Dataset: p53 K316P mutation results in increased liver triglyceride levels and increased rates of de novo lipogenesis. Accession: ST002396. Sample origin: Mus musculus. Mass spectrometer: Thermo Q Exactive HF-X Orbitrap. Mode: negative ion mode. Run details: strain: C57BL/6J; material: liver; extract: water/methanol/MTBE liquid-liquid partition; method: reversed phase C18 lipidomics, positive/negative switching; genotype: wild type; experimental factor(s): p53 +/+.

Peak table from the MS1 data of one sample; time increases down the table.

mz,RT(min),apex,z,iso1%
1091.754,5.66,1.8e5,-,-
863.604,5.66,1.7e5,-,-
379.001,5.66,1.0e5,-,-
392.997,5.66,1.0e5,-,-
327.006,5.66,1.0e5,-,-
498.042,5.66,1.0e5,-,-
1075.073,5.66,9.7e4,-,-
466.331,5.68,5.0e5,1,31
463.289,5.68,3.6e5,1,34
494.326,5.68,1.6e5,-,-
427.001,5.68,1.1e5,-,-
1800.118,5.68,1.0e5,-,-
555.008,5.68,9.2e4,-,-
278.987,5.68,8.9e4,-,-
423.007,5.68,8.4e4,-,-
250.994,5.68,8.0e4,-,-
384.991,5.68,6.5e4,-,-
495.008,5.70,1.3e5,-,-
403.001,5.70,9.4e4,-,-
315.007,5.70,7.7e4,-,-
461.004,5.73,1.1e5,-,-
542.089,5.75,1.3e5,-,-
638.501,5.75,1.2e5,-,-
1217.834,5.75,9.8e4,-,-
457.010,5.75,8.7e4,-,-
374.988,5.75,8.6e4,-,-
515.014,5.75,7.9e4,-,-
430.995,5.76,1.1e5,-,-
382.995,5.76,1.0e5,-,-
280.984,5.76,8.7e4,-,-
299.259,5.76,7.3e4,-,-
862.606,5.78,4.3e5,-,-
640.516,5.78,2.1e5,-,-
218.736,5.78,1.4e5,-,-
492.991,5.78,1.1e5,-,-
483.008,5.78,8.3e4,-,-
863.553,5.81,2.5e5,1,45
487.021,5.81,8.5e4,-,-
406.996,5.81,8.5e4,-,-
316.984,5.81,7.7e4,-,-
375.007,5.81,7.3e4,-,-
348.991,5.83,1.0e5,-,-
722.505,5.83,9.4e4,-,-
475.000,5.83,8.4e4,-,-
465.017,5.85,1.1e5,-,-
596.394,5.85,1.0e5,-,-
1185.834,5.85,1.0e5,-,-
641.520,5.85,9.4e4,-,-
545.004,5.85,7.9e4,-,-
463.001,5.87,1.0e5,-,-
370.995,5.87,9.6e4,-,-
376.985,5.89,1.0e5,-,-
324.991,5.89,8.7e4,-,-
454.037,5.91,1.2e5,-,-
380.998,5.91,1.1e5,-,-
481.010,5.91,1.1e5,-,-
413.004,5.91,1.0e5,-,-
381.016,5.91,9.5e4,-,-
443.014,5.91,7.6e4,-,-
373.010,5.93,1.2e5,-,-
358.995,5.93,1.2e5,-,-
320.997,5.93,1.1e5,-,-
1075.071,5.93,9.9e4,-,-
417.017,5.93,8.4e4,-,-
381.106,5.96,2.2e5,-,-
312.172,5.96,2.0e5,-,-
629.505,5.96,1.5e5,-,-
383.103,5.96,1.1e5,-,-
394.995,5.96,1.1e5,-,-
442.994,5.96,1.0e5,-,-
235.926,5.96,1.0e5,-,-
405.017,5.96,1.0e5,-,-
248.996,5.96,9.8e4,-,-
218.747,5.96,9.6e4,-,-
398.231,5.96,9.4e4,-,-
850.480,5.98,6.1e5,1,66
266.152,5.98,5.6e5,-,-
255.233,5.98,3.0e5,-,-
877.499,5.98,2.9e5,1,58
866.474,5.98,2.8e5,1,53
473.283,5.98,2.0e5,-,-
279.164,5.98,1.9e5,-,-
421.227,5.98,1.5e5,-,-
305.003,5.98,1.2e5,-,-
216.989,5.98,1.1e5,-,-
435.007,5.98,1.1e5,-,-
284.997,5.98,9.6e4,-,-
404.997,5.98,9.6e4,-,-
475.001,5.98,9.3e4,-,-
477.017,5.98,9.2e4,-,-
218.988,5.98,9.0e4,-,-
580.340,6.01,1.9e5,-,-
267.144,6.01,1.5e5,-,-
425.259,6.01,1.5e5,-,-
354.204,6.01,1.4e5,-,-
485.280,6.01,1.4e5,-,-
529.305,6.01,1.2e5,-,-
468.992,6.01,1.2e5,-,-
382.995,6.01,1.1e5,-,-
410.989,6.01,1.1e5,-,-
